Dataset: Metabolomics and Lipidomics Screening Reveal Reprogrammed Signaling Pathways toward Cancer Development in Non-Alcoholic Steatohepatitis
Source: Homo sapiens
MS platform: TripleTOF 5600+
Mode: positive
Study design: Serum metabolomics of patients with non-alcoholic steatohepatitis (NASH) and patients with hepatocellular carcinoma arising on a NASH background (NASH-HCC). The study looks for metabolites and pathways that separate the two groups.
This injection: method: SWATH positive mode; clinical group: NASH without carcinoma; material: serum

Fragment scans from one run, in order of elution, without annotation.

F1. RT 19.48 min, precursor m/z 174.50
55.0538 | 86 / 57.0679 | 124 / 65.0366 | 169
93.0318 | 90 / 102.0882 | 87 / 105.0690 | 92
121.0271 | 291 / 128.0615 | 118 / 131.0817 | 94
135.0435 | 191 / 135.0964 | 117 / 136.0432 | 96
142.0770 | 152 / 144.0698 | 89 / 145.0901 | 127
146.0814 | 99 / 149.0215 | 1000 / 150.0246 | 290
153.0647 | 120 / 158.0962 | 142 / 158.1523 | 625
159.0960 | 99 / 159.1537 | 94 / 161.0892 | 161
162.1156 | 180 / 163.0377 | 124 / 170.0960 | 136
171.0908 | 107

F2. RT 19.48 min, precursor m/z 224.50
57.0685 | 57 / 77.0375 | 54 / 119.0878 | 46
121.0289 | 182 / 129.0700 | 51 / 133.0996 | 39
135.1122 | 55 / 141.0033 | 48 / 145.0963 | 65
149.0227 | 1000 / 150.0255 | 125 / 155.0714 | 42
158.0262 | 47 / 159.0634 | 91 / 175.1469 | 40
177.0515 | 63 / 177.1304 | 50 / 195.1178 | 40
203.0654 | 41 / 203.1418 | 46 / 205.1600 | 235
206.1632 | 70 / 207.1667 | 48 / 214.0866 | 58
217.1034 | 70 / 219.1740 | 126 / 220.1824 | 121
222.1058 | 67

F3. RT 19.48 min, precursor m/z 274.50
60.0812 | 24 / 121.0291 | 30 / 149.0240 | 1000
150.0282 | 125 / 205.0875 | 46

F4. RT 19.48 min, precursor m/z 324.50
69.0695 | 469 / 81.0703 | 299 / 91.0545 | 492
93.0701 | 326 / 95.0865 | 356 / 119.0868 | 326
121.1000 | 304 / 133.1021 | 306 / 139.1121 | 703
145.1030 | 403 / 147.0807 | 591 / 175.1149 | 438
219.1770 | 439 / 227.2012 | 474 / 264.2682 | 318
265.2627 | 343 / 279.2379 | 362 / 281.2457 | 318
283.2321 | 384 / 285.2213 | 348 / 301.1397 | 320
303.2344 | 868 / 304.3021 | 614 / 305.2498 | 606
307.2649 | 445 / 310.3107 | 343 / 317.1164 | 628
321.2453 | 1000

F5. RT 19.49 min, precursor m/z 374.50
88.0742 | 144 / 106.0846 | 400 / 129.0181 | 133
147.0789 | 173 / 149.0220 | 673 / 163.0743 | 310
167.0347 | 144 / 185.0817 | 333 / 187.1397 | 113
199.0706 | 102 / 227.2006 | 518 / 228.2010 | 181
241.1788 | 117 / 259.1559 | 179 / 266.9883 | 127
273.0703 | 268 / 299.1596 | 110 / 305.2494 | 194
307.2512 | 145 / 341.0953 | 113 / 350.2971 | 109
355.2791 | 162 / 356.2585 | 115 / 359.1949 | 365
361.2115 | 227 / 362.2674 | 200 / 368.3137 | 1000
369.3103 | 263

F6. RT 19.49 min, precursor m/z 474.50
62.0587 | 32 / 155.0104 | 30 / 216.0639 | 26
310.3108 | 106 / 311.3147 | 23 / 341.0197 | 24
341.3062 | 1000 / 342.3097 | 323 / 343.3125 | 48
421.2723 | 104 / 422.2759 | 28 / 464.3159 | 339
465.3210 | 135 / 466.3275 | 25

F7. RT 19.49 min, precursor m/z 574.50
86.0969 | 44 / 104.1072 | 238 / 105.1117 | 26
184.0730 | 49 / 503.2532 | 730 / 504.2585 | 357
505.2550 | 160 / 506.2573 | 33 / 524.3737 | 153
525.3758 | 51 / 558.2421 | 27 / 560.5381 | 22
562.3267 | 1000 / 563.3314 | 740 / 564.3273 | 511
565.3303 | 197 / 566.3300 | 36

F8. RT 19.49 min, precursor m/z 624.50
104.1071 | 88 / 221.0827 | 48 / 341.3044 | 71
355.0702 | 168 / 356.0663 | 41 / 487.2802 | 91
503.2540 | 170 / 504.2555 | 46 / 524.3726 | 73
525.3801 | 33 / 544.3415 | 95 / 545.3469 | 33
546.3539 | 313 / 547.3544 | 122 / 558.2322 | 44
562.3264 | 1000 / 563.3293 | 363 / 564.3228 | 173
565.3306 | 58 / 583.3181 | 34 / 604.3127 | 49
610.1827 | 232 / 611.1873 | 102 / 612.1819 | 85
613.1867 | 47 / 620.2858 | 112 / 621.2986 | 43
622.2949 | 79

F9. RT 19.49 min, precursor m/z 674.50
184.0726 | 225 / 341.0132 | 127 / 342.0179 | 61
355.0638 | 87 / 357.0737 | 60 / 429.0894 | 123
430.0917 | 111 / 431.0807 | 89 / 482.3199 | 67
487.2713 | 76 / 503.2512 | 144 / 504.2512 | 56
524.3702 | 349 / 525.3658 | 114 / 546.3500 | 400
547.3582 | 53 / 558.2234 | 122 / 562.3224 | 1000
563.3300 | 306 / 564.3215 | 180 / 600.4732 | 64
655.3896 | 73 / 661.4514 | 55 / 662.4551 | 64
663.4313 | 85 / 664.4669 | 85 / 666.3223 | 64
666.4395 | 52

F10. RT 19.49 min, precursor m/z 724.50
184.0732 | 866 / 185.0741 | 54 / 503.2540 | 100
504.2586 | 28 / 524.3780 | 83 / 546.3538 | 48
558.2308 | 42 / 562.3247 | 637 / 563.3311 | 152
564.3401 | 80 / 682.4637 | 64 / 683.4786 | 31
701.3433 | 29 / 702.5649 | 36 / 703.5797 | 1000
704.4077 | 31 / 704.5768 | 535 / 705.4928 | 43
705.5906 | 130 / 706.4886 | 36 / 708.4943 | 41
710.1987 | 27 / 711.5150 | 27 / 712.2179 | 27
718.4247 | 27 / 719.4376 | 27 / 722.5043 | 368
724.4957 | 55

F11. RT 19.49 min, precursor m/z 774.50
184.0730 | 994 / 185.0748 | 64 / 503.2464 | 66
524.3719 | 224 / 546.3469 | 276 / 547.3640 | 60
562.3255 | 458 / 563.3292 | 147 / 564.3349 | 65
749.5047 | 81 / 752.5072 | 91 / 754.5287 | 65
756.5526 | 386 / 757.5660 | 163 / 758.2253 | 60
758.5723 | 254 / 759.5762 | 156 / 760.2293 | 106
760.5883 | 1000 / 761.2375 | 57 / 761.5900 | 470
762.5838 | 103 / 766.5330 | 694 / 767.5398 | 334
768.5726 | 275 / 769.5571 | 88 / 771.4622 | 57
772.6015 | 69

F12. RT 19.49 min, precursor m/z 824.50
184.0735 | 324 / 284.3314 | 110 / 482.3319 | 38
487.2788 | 96 / 503.2545 | 132 / 504.2524 | 55
524.3669 | 114 / 525.3797 | 38 / 546.3545 | 458
547.3577 | 156 / 548.3549 | 38 / 562.3304 | 1000
563.3337 | 326 / 564.3317 | 153 / 565.3302 | 48
806.5743 | 673 / 807.5682 | 409 / 807.6838 | 218
808.5746 | 161 / 808.6958 | 77 / 809.5979 | 47
810.5775 | 520 / 811.5759 | 312 / 812.5996 | 157
817.6078 | 39 / 818.5185 | 54 / 819.5294 | 50
822.5787 | 41

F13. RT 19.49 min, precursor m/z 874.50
487.2865 | 21 / 503.2535 | 56 / 524.3713 | 79
546.3489 | 263 / 547.3648 | 62 / 562.3268 | 1000
563.3291 | 394 / 564.3256 | 154 / 565.3258 | 34
850.6027 | 27 / 854.5842 | 92 / 855.5756 | 61
856.5862 | 38 / 858.5247 | 23 / 864.1506 | 20
870.6043 | 28

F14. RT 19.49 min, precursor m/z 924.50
104.1048 | 28 / 482.3302 | 69 / 503.2541 | 81
504.2557 | 27 / 524.3699 | 161 / 525.3748 | 55
546.3566 | 200 / 547.3672 | 71 / 558.2285 | 32
562.3292 | 1000 / 563.3318 | 344 / 564.3349 | 164
565.3381 | 35 / 627.5370 | 33 / 903.4968 | 31
907.2617 | 36 / 908.4233 | 27 / 908.5733 | 58
916.5198 | 36 / 918.0005 | 31 / 919.4008 | 32
919.5356 | 95 / 920.5676 | 27 / 921.4830 | 45
921.5482 | 27 / 922.0133 | 89 / 922.5107 | 36
922.6395 | 32

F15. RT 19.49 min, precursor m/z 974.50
341.3036 | 71 / 464.3120 | 126 / 465.3271 | 31
482.3257 | 747 / 483.3271 | 215 / 484.3358 | 54
503.2518 | 36 / 504.3089 | 63 / 506.3741 | 25
520.2796 | 34 / 524.3682 | 73 / 525.3765 | 44
546.3553 | 98 / 547.3498 | 39 / 562.3260 | 460
563.3284 | 159 / 564.3301 | 73 / 565.3339 | 21
960.5759 | 36 / 961.5402 | 50 / 962.4554 | 22
963.6424 | 1000 / 964.6479 | 602 / 965.6365 | 181
965.8713 | 23 / 966.6462 | 67

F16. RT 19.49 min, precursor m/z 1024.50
104.1077 | 21 / 184.0746 | 45 / 506.3655 | 68
507.3662 | 26 / 524.3735 | 1000 / 525.3781 | 585
526.3832 | 177 / 527.3780 | 30 / 538.3893 | 28
546.3592 | 116 / 547.3606 | 35 / 562.3329 | 235
563.3354 | 86 / 564.3311 | 35 / 627.4760 | 107
628.4784 | 43 / 1005.6923 | 285 / 1006.7020 | 168
1007.7032 | 74 / 1008.6994 | 29

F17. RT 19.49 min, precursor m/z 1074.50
503.2523 | 41 / 524.3689 | 37 / 525.3713 | 50
526.3743 | 38 / 546.3529 | 142 / 547.3535 | 52
562.3256 | 493 / 563.3315 | 252 / 564.3282 | 113
565.3263 | 29 / 627.4677 | 23 / 1047.7362 | 40
1048.7296 | 32 / 1049.7443 | 94 / 1050.7451 | 572
1051.7444 | 144 / 1052.7576 | 23 / 1065.6306 | 70
1066.6320 | 35 / 1067.6299 | 27 / 1069.7179 | 1000
1070.7209 | 599 / 1071.7234 | 216 / 1072.7225 | 61

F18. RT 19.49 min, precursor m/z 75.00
51.0220 | 38 / 53.0016 | 204 / 53.0385 | 54
55.0564 | 21 / 56.0485 | 28 / 58.0288 | 43
59.0496 | 1000 / 60.0486 | 85 / 61.0271 | 97
67.0556 | 20 / 69.0459 | 127 / 70.0467 | 38
70.0659 | 35 / 72.0812 | 145

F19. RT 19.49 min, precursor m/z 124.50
55.0536 | 116 / 58.0633 | 494 / 59.0478 | 720
59.0719 | 212 / 60.0439 | 75 / 61.0621 | 86
65.0369 | 1000 / 70.0643 | 87 / 72.0797 | 138
73.0628 | 367 / 77.0364 | 149 / 79.0536 | 99
80.0231 | 128 / 86.0955 | 73 / 91.0516 | 249
93.0329 | 287 / 106.0656 | 80 / 107.0646 | 120
108.0747 | 122 / 109.0078 | 89 / 109.0744 | 135
117.0646 | 85 / 118.0844 | 902 / 119.0881 | 100
121.0277 | 923 / 121.1013 | 72 / 122.0591 | 232
122.0946 | 158

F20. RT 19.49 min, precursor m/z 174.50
73.0636 | 165 / 81.0677 | 96 / 91.0544 | 83
93.0332 | 91 / 93.0677 | 95 / 102.0887 | 115
115.0528 | 102 / 119.0526 | 86 / 121.0286 | 239
121.0926 | 95 / 123.1210 | 83 / 130.0698 | 81
133.0670 | 100 / 135.0441 | 184 / 135.1078 | 96
143.0917 | 84 / 149.0235 | 935 / 150.0264 | 239
152.1466 | 161 / 156.0871 | 114 / 158.0880 | 145
158.1523 | 1000 / 161.0952 | 120 / 162.1073 | 161
163.0387 | 212 / 163.1142 | 90 / 165.0744 | 137
171.1077 | 82

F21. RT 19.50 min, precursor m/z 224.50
57.0702 | 86 / 59.0503 | 51 / 65.0388 | 68
69.0701 | 71 / 73.0651 | 95 / 77.0384 | 75
91.0550 | 81 / 95.0856 | 64 / 117.0704 | 68
121.0283 | 141 / 121.1010 | 57 / 129.0706 | 73
131.0865 | 52 / 141.0027 | 64 / 147.1189 | 78
149.0242 | 1000 / 150.0287 | 68 / 155.0729 | 52
158.0304 | 52 / 159.0680 | 114 / 165.0678 | 58
177.0547 | 67 / 178.0658 | 60 / 205.1593 | 323
217.1110 | 90 / 219.1789 | 87 / 220.1879 | 103
222.1187 | 54

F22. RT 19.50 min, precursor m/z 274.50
57.0702 | 29 / 60.0805 | 35 / 121.0291 | 35
149.0239 | 1000 / 150.0277 | 98 / 205.0878 | 68

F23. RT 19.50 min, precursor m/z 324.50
91.0527 | 242 / 93.0668 | 273 / 95.0846 | 264
131.0830 | 342 / 133.0982 | 280 / 139.1107 | 543
147.0802 | 405 / 149.0927 | 383 / 173.1343 | 252
227.1980 | 320 / 240.2655 | 297 / 264.2616 | 304
265.2594 | 271 / 277.2078 | 336 / 279.2368 | 253
285.2238 | 272 / 295.2233 | 521 / 301.1455 | 333
302.1519 | 341 / 303.2323 | 1000 / 304.2363 | 387
304.2993 | 556 / 305.2477 | 441 / 307.2657 | 372
312.3203 | 241 / 317.1125 | 622 / 321.2426 | 643
322.2438 | 271

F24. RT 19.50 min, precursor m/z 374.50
106.0842 | 400 / 129.0154 | 205 / 129.0558 | 229
147.0650 | 204 / 149.0211 | 1000 / 163.0723 | 267
167.0333 | 157 / 185.0818 | 326 / 199.9241 | 142
227.2012 | 646 / 228.2048 | 272 / 259.1571 | 195
266.9910 | 226 / 273.0696 | 166 / 327.1026 | 211
353.2546 | 126 / 355.0621 | 253 / 355.2491 | 126
355.2816 | 181 / 356.2914 | 142 / 356.3707 | 126
359.1979 | 229 / 366.3133 | 168 / 368.2441 | 128
368.3183 | 723 / 369.3159 | 355 / 370.3139 | 160
372.2669 | 144

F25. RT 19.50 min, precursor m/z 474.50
62.0609 | 29 / 155.0120 | 27 / 216.0643 | 25
310.3126 | 79 / 311.3144 | 24 / 341.3067 | 1000
342.3106 | 251 / 343.3146 | 32 / 421.2723 | 83
422.2819 | 23 / 464.3151 | 271 / 465.3203 | 95

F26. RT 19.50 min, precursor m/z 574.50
86.0954 | 52 / 104.1052 | 250 / 105.1082 | 25
184.0723 | 40 / 503.2524 | 793 / 504.2546 | 583
505.2540 | 155 / 506.2527 | 35 / 524.3684 | 116
525.3773 | 37 / 558.2337 | 26 / 560.5390 | 25
562.3239 | 1000 / 563.3279 | 781 / 564.3259 | 490
565.3287 | 202 / 566.3270 | 44

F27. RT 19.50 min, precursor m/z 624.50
104.1048 | 75 / 281.0509 | 39 / 341.3042 | 61
355.0680 | 155 / 356.0707 | 56 / 357.0645 | 40
487.2773 | 145 / 488.2824 | 47 / 503.2474 | 198
504.2572 | 41 / 524.3710 | 103 / 544.3411 | 94
545.3416 | 47 / 546.3513 | 372 / 547.3509 | 120
562.3247 | 1000 / 563.3325 | 337 / 564.3228 | 192
565.3231 | 39 / 583.3331 | 39 / 604.3094 | 45
610.1791 | 244 / 611.1823 | 160 / 612.1742 | 91
613.1903 | 71 / 620.2834 | 103 / 621.2861 | 46
622.2839 | 40

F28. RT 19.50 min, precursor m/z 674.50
104.1056 | 71 / 184.0724 | 283 / 221.0832 | 81
341.0141 | 130 / 342.0215 | 65 / 355.0647 | 145
429.0873 | 296 / 430.0852 | 63 / 431.0898 | 103
487.2703 | 112 / 503.2568 | 137 / 524.3729 | 239
525.3751 | 132 / 546.3492 | 293 / 547.3638 | 120
562.3280 | 1000 / 563.3295 | 330 / 564.3260 | 237
655.3803 | 254 / 656.4794 | 57 / 659.4918 | 74
661.4568 | 62 / 662.4027 | 87 / 663.2692 | 78
663.4178 | 78 / 665.4728 | 62 / 666.3327 | 140
667.3683 | 82

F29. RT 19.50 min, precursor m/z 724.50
184.0746 | 958 / 185.0776 | 40 / 503.2554 | 109
524.3772 | 108 / 546.3549 | 50 / 562.3316 | 540
563.3405 | 107 / 564.3331 | 72 / 565.3172 | 30
682.4637 | 44 / 701.5421 | 28 / 702.5512 | 35
703.5793 | 1000 / 704.2618 | 29 / 704.5790 | 457
705.4854 | 67 / 705.5817 | 96 / 706.5717 | 56
707.5084 | 28 / 709.4876 | 28 / 712.2153 | 25
712.5056 | 31 / 713.3945 | 31 / 719.4849 | 25
719.5399 | 41 / 720.4588 | 28 / 720.5725 | 25
722.5037 | 399

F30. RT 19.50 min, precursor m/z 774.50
184.0738 | 1000 / 185.0751 | 69 / 524.3748 | 122
525.3661 | 43 / 546.3578 | 147 / 547.3605 | 70
562.3315 | 464 / 563.3335 | 110 / 564.3214 | 42
749.5126 | 100 / 752.5554 | 58 / 756.5530 | 317
757.5548 | 137 / 758.2237 | 87 / 758.5724 | 306
759.2221 | 44 / 759.5826 | 89 / 760.2299 | 63
760.5908 | 873 / 761.5922 | 390 / 762.5924 | 187
766.0861 | 65 / 766.5341 | 659 / 767.5415 | 344
768.5701 | 250 / 769.5907 | 113 / 771.4138 | 42
772.5715 | 107

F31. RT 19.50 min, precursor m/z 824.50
104.1053 | 56 / 184.0719 | 367 / 284.3275 | 208
285.3354 | 47 / 487.2784 | 81 / 503.2569 | 102
504.2451 | 38 / 505.2550 | 47 / 524.3840 | 71
546.3538 | 568 / 547.3525 | 187 / 562.3256 | 1000
563.3286 | 349 / 564.3303 | 142 / 793.5374 | 53
806.5674 | 869 / 807.5715 | 508 / 807.6895 | 190
808.5695 | 239 / 808.6878 | 113 / 810.5789 | 657
811.5812 | 454 / 812.5989 | 151 / 813.5854 | 52
820.5129 | 72 / 820.6105 | 59 / 821.5170 | 68
822.5414 | 39

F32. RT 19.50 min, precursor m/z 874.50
104.1052 | 22 / 482.3221 | 22 / 487.2737 | 21
503.2531 | 67 / 504.2527 | 29 / 524.3759 | 30
546.3519 | 267 / 547.3551 | 74 / 560.5018 | 22
562.3254 | 1000 / 563.3260 | 374 / 564.3268 | 136
565.3169 | 55 / 636.2665 | 32 / 837.5443 | 38
850.6598 | 21 / 852.4519 | 35 / 854.5853 | 131
855.5807 | 70 / 856.5620 | 68 / 857.6054 | 31
861.5636 | 35 / 866.4307 | 44 / 866.5657 | 28
869.5541 | 37 / 871.5482 | 25

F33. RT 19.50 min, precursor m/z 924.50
104.1065 | 30 / 482.3311 | 60 / 503.2606 | 52
504.2389 | 31 / 524.3679 | 249 / 525.3755 | 63
526.4059 | 24 / 546.3508 | 177 / 547.3710 | 57
548.3781 | 37 / 558.2539 | 30 / 562.3273 | 1000
563.3303 | 270 / 564.3235 | 110 / 565.3280 | 35
627.5182 | 37 / 887.5731 | 25 / 900.6041 | 25
905.5185 | 111 / 907.2786 | 25 / 907.3723 | 25
911.4478 | 51 / 919.4080 | 57 / 919.5432 | 96
920.5269 | 57 / 922.0142 | 48 / 922.5365 | 25
924.4899 | 38

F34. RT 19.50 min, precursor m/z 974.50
341.3091 | 81 / 464.3179 | 86 / 465.3257 | 36
482.3249 | 744 / 483.3301 | 272 / 484.3265 | 52
503.2574 | 27 / 504.3074 | 89 / 520.2797 | 66
524.3682 | 112 / 525.3692 | 36 / 546.3579 | 132
547.3622 | 49 / 562.3301 | 604 / 563.3298 | 214
564.3354 | 78 / 565.3400 | 27 / 950.7369 | 25
963.6482 | 1000 / 963.8613 | 25 / 964.4981 | 27
964.6491 | 595 / 965.6469 | 227 / 966.6451 | 41

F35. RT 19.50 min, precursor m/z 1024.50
104.1070 | 22 / 184.0748 | 41 / 506.3640 | 74
507.3634 | 30 / 524.3721 | 1000 / 525.3773 | 890
526.3811 | 287 / 538.3883 | 33 / 546.3570 | 96
547.3589 | 29 / 562.3304 | 208 / 563.3345 | 69
564.3389 | 21 / 627.4748 | 116 / 628.4737 | 49
1005.6951 | 228 / 1006.7005 | 151 / 1007.7026 | 55

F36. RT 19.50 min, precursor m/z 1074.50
503.2545 | 53 / 524.3762 | 35 / 525.3783 | 59
526.3816 | 47 / 527.3807 | 31 / 546.3553 | 136
547.3604 | 56 / 562.3283 | 515 / 563.3328 | 295
564.3301 | 151 / 565.3359 | 30 / 1047.7384 | 47
1048.7438 | 22 / 1049.7430 | 134 / 1050.7517 | 693
1051.7538 | 169 / 1052.7488 | 43 / 1065.6257 | 45
1066.6326 | 24 / 1069.7225 | 1000 / 1070.7256 | 589
1071.7307 | 268 / 1072.7321 | 61

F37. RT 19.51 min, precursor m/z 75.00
50.0139 | 56 / 51.0207 | 35 / 53.0014 | 162
53.0377 | 84 / 55.0512 | 33 / 58.0301 | 57
59.0012 | 42 / 59.0485 | 1000 / 60.0497 | 80
60.0800 | 35 / 61.0259 | 120 / 65.0395 | 21
69.0466 | 47 / 70.0632 | 37

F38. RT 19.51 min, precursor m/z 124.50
55.0556 | 124 / 57.0681 | 117 / 58.0645 | 445
59.0480 | 792 / 59.0726 | 195 / 61.0265 | 136
62.9328 | 113 / 65.0373 | 936 / 72.0806 | 107
73.0644 | 167 / 79.0541 | 99 / 80.0226 | 187
91.0542 | 186 / 92.0496 | 101 / 93.0317 | 263
103.0538 | 92 / 104.1083 | 142 / 106.0634 | 158
107.0712 | 158 / 108.0703 | 145 / 109.0078 | 124
109.0722 | 132 / 117.0675 | 135 / 118.0866 | 1000
119.0871 | 114 / 120.0865 | 99 / 121.0289 | 830
122.0935 | 178

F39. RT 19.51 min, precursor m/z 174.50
57.0701 | 101 / 59.0496 | 97 / 67.0557 | 89
89.0666 | 92 / 93.0601 | 86 / 102.0928 | 188
105.0723 | 137 / 107.0855 | 126 / 121.0282 | 169
128.0573 | 110 / 129.0688 | 92 / 135.0451 | 132
143.0682 | 125 / 145.0739 | 137 / 146.1112 | 119
148.1061 | 94 / 149.0233 | 1000 / 150.0292 | 170
153.0750 | 151 / 155.0896 | 90 / 157.0952 | 122
158.0963 | 191 / 158.1543 | 943 / 162.1227 | 149
163.0415 | 186 / 168.0804 | 115 / 170.0995 | 169
171.1527 | 127

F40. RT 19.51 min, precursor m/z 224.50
69.0709 | 52 / 91.0562 | 67 / 115.0567 | 53
117.0707 | 62 / 121.0299 | 112 / 129.0698 | 64
133.1012 | 53 / 135.1211 | 71 / 141.0031 | 63
145.1029 | 79 / 149.0245 | 1000 / 150.0299 | 146
155.1113 | 66 / 159.0689 | 142 / 160.1085 | 45
173.0756 | 58 / 177.0588 | 45 / 195.1270 | 50
199.1636 | 62 / 203.1465 | 68 / 205.1599 | 334
206.1612 | 89 / 207.1689 | 71 / 208.1278 | 63
209.1485 | 44 / 217.1081 | 100 / 219.1705 | 136
220.1836 | 124

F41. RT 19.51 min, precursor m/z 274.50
57.0698 | 26 / 60.0804 | 31 / 121.0276 | 36
149.0227 | 1000 / 150.0256 | 96 / 205.0876 | 51

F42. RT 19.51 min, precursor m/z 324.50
67.0529 | 246 / 69.0687 | 274 / 91.0542 | 346
95.0838 | 209 / 119.0838 | 337 / 131.0854 | 368
133.0976 | 229 / 139.1106 | 593 / 145.0998 | 218
147.0792 | 454 / 149.0946 | 312 / 151.0968 | 265
175.1124 | 274 / 227.1975 | 292 / 264.2644 | 458
267.2031 | 243 / 279.2285 | 228 / 285.2242 | 230
295.2225 | 583 / 296.2354 | 227 / 297.2455 | 211
303.2318 | 928 / 304.2945 | 761 / 305.2466 | 516
307.2673 | 394 / 317.1093 | 345 / 318.2650 | 228
321.2413 | 1000

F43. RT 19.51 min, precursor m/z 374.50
106.0879 | 316 / 129.0555 | 143 / 149.0244 | 911
163.0757 | 281 / 185.0816 | 196 / 227.1986 | 540
299.1592 | 193 / 341.0974 | 150 / 349.2852 | 145
351.3354 | 495 / 353.2209 | 192 / 355.0699 | 158
355.2463 | 267 / 356.2196 | 148 / 359.1895 | 188
361.2632 | 149 / 361.3049 | 172 / 362.1889 | 193
363.3109 | 154 / 365.3286 | 149 / 366.2249 | 156
367.2939 | 175 / 368.3177 | 1000 / 369.2115 | 167
369.3191 | 190 / 370.3199 | 162 / 371.2424 | 196
371.3193 | 150

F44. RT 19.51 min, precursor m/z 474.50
62.0608 | 29 / 155.0127 | 27 / 216.0642 | 26
310.3132 | 95 / 311.3171 | 26 / 341.0227 | 27
341.3062 | 1000 / 342.3101 | 281 / 343.3135 | 44
421.2744 | 96 / 422.2818 | 23 / 464.3152 | 281
465.3198 | 102

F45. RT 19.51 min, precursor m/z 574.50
86.0958 | 53 / 104.1056 | 268 / 105.1100 | 30
184.0731 | 48 / 503.2526 | 784 / 504.2574 | 609
505.2570 | 174 / 506.2592 | 38 / 524.3716 | 127
525.3688 | 44 / 550.3823 | 27 / 560.5365 | 28
562.3256 | 1000 / 563.3298 | 745 / 564.3278 | 544
565.3290 | 174 / 566.3299 | 43

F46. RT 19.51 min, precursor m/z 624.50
104.1079 | 76 / 221.0867 | 41 / 281.0546 | 31
341.3082 | 41 / 355.0713 | 168 / 356.0722 | 56
357.0709 | 32 / 487.2826 | 99 / 488.2882 | 40
503.2566 | 141 / 504.2565 | 50 / 505.2530 | 31
524.3732 | 69 / 544.3376 | 92 / 546.3535 | 308
547.3609 | 91 / 562.3303 | 1000 / 563.3316 | 325
564.3270 | 135 / 565.3381 | 43 / 604.3264 | 38
610.1840 | 242 / 611.1827 | 159 / 612.1774 | 84
613.1777 | 42 / 620.2828 | 122 / 621.2894 | 35
622.2852 | 59

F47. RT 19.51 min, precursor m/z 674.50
184.0746 | 396 / 281.0548 | 66 / 341.0158 | 238
342.0179 | 67 / 355.0742 | 82 / 429.0910 | 203
430.0872 | 93 / 503.2548 | 151 / 504.2498 | 77
524.3755 | 332 / 525.3819 | 75 / 546.3528 | 246
547.3734 | 106 / 558.2795 | 94 / 562.3248 | 1000
563.3345 | 319 / 564.3371 | 120 / 635.3431 | 82
637.4541 | 82 / 653.4691 | 83 / 655.3749 | 79
657.4150 | 83 / 661.4608 | 84 / 662.2551 | 74
663.3021 | 139 / 664.4628 | 65 / 666.3875 | 167
667.1995 | 93

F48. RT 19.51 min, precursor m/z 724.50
184.0729 | 771 / 185.0763 | 54 / 291.2291 | 37
487.2816 | 38 / 503.2527 | 54 / 524.3723 | 69
525.3814 | 59 / 546.3338 | 43 / 562.3231 | 454
563.3303 | 156 / 564.3292 | 54 / 682.4744 | 36
701.3872 | 31 / 702.3704 | 28 / 703.5737 | 1000
704.2507 | 37 / 704.5753 | 578 / 705.4825 | 64
705.5734 | 72 / 706.4894 | 51 / 707.5551 | 48
708.5057 | 26 / 710.1692 | 28 / 719.4724 | 27
719.5741 | 43 / 720.4937 | 57 / 722.5062 | 503
724.4997 | 64

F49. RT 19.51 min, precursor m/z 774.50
184.0732 | 1000 / 185.0786 | 70 / 524.3647 | 168
525.3718 | 53 / 546.3471 | 271 / 547.3567 | 107
562.3160 | 229 / 563.3275 | 110 / 749.4971 | 46
752.5176 | 83 / 754.5171 | 46 / 756.5515 | 224
757.5463 | 116 / 758.2083 | 64 / 758.5579 | 253
759.2078 | 75 / 759.5656 | 106 / 760.2203 | 38
760.5862 | 849 / 761.5861 | 482 / 762.5806 | 115
766.5279 | 731 / 767.5317 | 363 / 768.5672 | 290
769.5768 | 56 / 770.1453 | 51 / 771.5028 | 43
772.5903 | 52

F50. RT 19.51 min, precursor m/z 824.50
104.1045 | 37 / 184.0723 | 240 / 284.3272 | 103
285.3342 | 28 / 487.2805 | 56 / 503.2516 | 116
504.2595 | 32 / 524.3666 | 71 / 546.3511 | 423
547.3553 | 124 / 548.3566 | 41 / 562.3245 | 1000
563.3307 | 348 / 564.3251 | 151 / 804.5772 | 59
806.5657 | 511 / 807.5748 | 338 / 807.6894 | 126
808.5621 | 111 / 808.7065 | 34 / 809.5740 | 33
810.5695 | 374 / 811.5767 | 290 / 812.6117 | 87
813.6020 | 35 / 816.5330 | 32 / 820.4886 | 33
822.5327 | 38

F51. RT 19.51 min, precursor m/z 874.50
104.1094 | 24 / 482.3153 | 27 / 487.2794 | 32
503.2556 | 78 / 524.3748 | 138 / 525.3690 | 28
546.3560 | 237 / 547.3617 | 95 / 548.3630 | 23
562.3293 | 1000 / 563.3307 | 363 / 564.3308 | 152
565.3313 | 52 / 854.5710 | 37 / 854.6188 | 21
855.5859 | 29 / 856.1240 | 23 / 862.4742 | 23
864.5259 | 23 / 865.6042 | 23 / 872.5631 | 21
